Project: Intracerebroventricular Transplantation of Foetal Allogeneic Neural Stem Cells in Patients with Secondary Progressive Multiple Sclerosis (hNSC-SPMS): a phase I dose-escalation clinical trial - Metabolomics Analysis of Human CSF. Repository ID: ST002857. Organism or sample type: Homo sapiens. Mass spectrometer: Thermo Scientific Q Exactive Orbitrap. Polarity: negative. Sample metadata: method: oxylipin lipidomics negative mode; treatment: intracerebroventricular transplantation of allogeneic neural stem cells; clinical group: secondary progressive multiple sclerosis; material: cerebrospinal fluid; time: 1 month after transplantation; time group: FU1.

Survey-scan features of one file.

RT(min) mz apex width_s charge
5.81 196.0972 1.9e4 3 -
5.81 685.1518 2.0e5 2 1
5.81 667.1418 1.8e5 2 -
5.81 668.1425 1.3e5 2 -
5.81 721.1282 7.9e4 2 -
5.81 283.2643 7.8e4 2 -
5.81 798.1275 7.4e4 3 -
5.81 722.1275 6.2e4 1 -
5.83 625.1487 2.3e5 2 1
5.83 579.0699 2.2e5 3 1
5.83 793.1692 1.6e5 2 1
5.83 797.1266 1.4e5 3 -
5.83 715.1256 1.4e5 3 1
5.83 761.1500 1.1e5 2 1
5.83 655.0671 1.0e5 3 1
5.83 799.1251 9.2e4 2 -
5.83 581.1049 8.7e4 2 -
5.83 243.0531 5.3e4 3 -
5.83 463.0593 4.0e4 3 -
5.83 566.0173 2.5e4 3 -
5.83 140.0818 2.2e4 3 -
5.84 283.0858 6.6e4 6 -
5.84 164.8174 6.3e4 5 -
5.84 239.4441 6.1e4 3 -
5.84 222.6789 5.1e4 4 -
5.84 238.6723 4.6e4 2 -
5.84 657.1586 2.0e5 19 -
5.84 223.3753 7.4e4 2 -
5.84 193.1088 2.2e4 5 -
5.85 171.0554 2.9e4 5 -
5.85 128.0341 2.9e4 5 -
5.85 732.0672 2.6e5 2 1
5.85 206.9963 3.4e4 7 -
5.85 750.1355 3.1e4 5 -
5.85 260.1405 2.1e4 2 -
5.86 655.0875 1.1e5 5 -
5.86 658.1590 8.2e4 17 -
5.86 713.0551 4.1e4 4 1
5.86 191.0567 2.4e4 2 -
5.86 180.1133 2.0e4 2 -
